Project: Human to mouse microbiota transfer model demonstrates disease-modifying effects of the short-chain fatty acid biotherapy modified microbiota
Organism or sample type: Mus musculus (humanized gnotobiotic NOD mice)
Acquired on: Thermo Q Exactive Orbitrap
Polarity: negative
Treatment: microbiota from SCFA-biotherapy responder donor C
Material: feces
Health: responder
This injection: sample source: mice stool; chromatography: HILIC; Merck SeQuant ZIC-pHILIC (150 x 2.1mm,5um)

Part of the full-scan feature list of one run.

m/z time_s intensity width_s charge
106.041 22 1.4e6 5 1
109.041 22 2.8e5 5 -
107.036 22 2.3e5 6 -
96.970 38 2.4e5 65 -
96.970 99 2.3e5 37 -
106.041 100 1.1e6 12 -
109.041 100 2.4e5 12 -
107.036 100 2.4e5 11 -
487.305 176 9.3e5 10 1
713.473 176 3.3e5 9 1
486.758 182 3.8e5 7 2
738.507 184 2.5e6 16 -
509.750 184 6.2e5 11 -
815.494 184 3.6e5 8 -
533.456 184 2.7e5 5 -
96.169 184 2.6e5 9 -
450.335 184 2.4e5 6 -
819.514 184 2.1e5 6 -
714.508 185 1.2e6 12 1
740.519 185 9.2e5 9 1
326.225 185 7.7e5 11 -
449.750 185 5.0e5 8 -
551.467 185 3.2e5 6 -
559.471 185 3.1e5 7 -
441.202 185 2.5e5 5 -
555.334 185 2.4e5 5 -
494.338 186 2.5e6 18 -
462.253 186 2.1e6 16 1
575.466 186 1.9e6 14 -
923.504 186 1.3e6 14 1
552.464 186 9.7e5 9 -
577.482 186 9.2e5 10 -
666.059 186 9.1e5 12 1
824.512 186 4.4e5 7 -
539.303 186 3.8e5 4 -
506.303 186 3.5e5 6 -
480.323 187 1.7e6 13 -
617.465 187 6.3e5 8 -
464.291 187 5.6e5 6 -
660.356 187 5.3e5 7 -
